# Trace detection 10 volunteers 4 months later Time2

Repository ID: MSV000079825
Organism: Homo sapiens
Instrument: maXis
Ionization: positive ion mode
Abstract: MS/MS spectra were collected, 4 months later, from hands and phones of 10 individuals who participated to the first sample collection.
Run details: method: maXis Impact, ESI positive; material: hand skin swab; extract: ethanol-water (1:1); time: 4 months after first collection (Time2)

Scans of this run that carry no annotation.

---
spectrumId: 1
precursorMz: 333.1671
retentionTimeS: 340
Mz: [131.0853,175.0677,193.1059,216.1518,253.2136,254.2114,270.1845,274.1706,284.2917,290.1084]
relInt: [15.4,14.5,14.5,19.0,100.0,22.1,17.3,17.0,17.0,17.0]

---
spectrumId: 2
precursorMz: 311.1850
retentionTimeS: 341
Mz: [85.1004,99.1190,113.1323,143.1213,171.0069,193.1271,250.1628,268.0786,289.1532,293.2082]
relInt: [100.0,48.1,62.0,45.7,50.4,46.5,55.8,48.1,55.0,66.7]

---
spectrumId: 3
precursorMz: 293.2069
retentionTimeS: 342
Mz: [107.0840,137.1327,148.0924,151.1476,169.1643,191.1032,221.1903,235.1347,253.1432,293.2102]
relInt: [37.6,38.8,37.0,35.2,33.9,41.2,47.9,38.2,35.2,100.0]

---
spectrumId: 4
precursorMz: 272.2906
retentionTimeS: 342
Mz: [90.0589,125.1319,158.9208,172.9386,183.1727,186.2182,251.1679,252.1340,261.1504,272.2914]
relInt: [23.4,21.1,16.4,18.4,14.8,22.7,19.9,19.1,14.1,100.0]

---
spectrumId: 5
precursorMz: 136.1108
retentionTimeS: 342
Mz: [121.0843,136.1114]
relInt: [15.7,100.0]

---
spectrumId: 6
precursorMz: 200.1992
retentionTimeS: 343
Mz: [97.1005,116.1060,137.0931,138.9684,149.0603,158.9622,160.0845,169.0944,176.9662,200.2004]
relInt: [16.2,13.7,16.0,14.0,16.2,14.8,16.2,20.5,16.5,100.0]

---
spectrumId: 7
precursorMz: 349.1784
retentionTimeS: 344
Mz: [100.0904,157.0969,163.1485,167.1306,209.0106,211.1424,217.1213,220.0756,253.1810,305.1597]
relInt: [85.1,85.1,86.6,80.6,85.1,85.1,86.6,80.6,92.6,100.0]

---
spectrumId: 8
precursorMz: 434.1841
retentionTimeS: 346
Mz: [223.1379,225.1539,313.2045,331.2144,332.2115,393.1583,394.1662,411.1758,412.1888,429.1763]
relInt: [22.6,57.5,22.8,51.7,27.7,100.0,28.7,92.1,19.6,24.5]

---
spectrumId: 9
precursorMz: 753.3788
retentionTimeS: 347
Mz: [297.2388,363.3411,393.1612,399.1791,443.2045,625.3309,711.3718,751.3358,751.4452,751.5395]
relInt: [20.9,22.0,19.0,93.0,100.0,18.3,18.1,74.5,29.2,16.8]

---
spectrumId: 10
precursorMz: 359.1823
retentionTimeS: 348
Mz: [109.0993,126.9865,148.9241,148.9878,149.9868,247.0716,282.2772,341.1522,341.2600,357.2661]
relInt: [8.7,8.6,8.6,100.0,10.9,9.9,9.5,9.7,8.2,11.6]

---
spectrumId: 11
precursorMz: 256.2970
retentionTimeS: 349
Mz: [85.1084,87.0770,99.1189,125.0949,149.1281,214.2537,219.2090,237.2197,251.7230,256.2992]
relInt: [5.8,5.0,5.6,5.1,5.9,5.8,10.4,5.7,5.0,100.0]

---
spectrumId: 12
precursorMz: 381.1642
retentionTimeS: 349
Mz: [95.0811,96.0851,109.1039,155.0455,183.0943,249.0650,251.1328,359.2134,379.2312,381.1680]
relInt: [3.4,3.0,3.4,3.2,3.2,2.9,2.9,3.5,3.0,100.0]
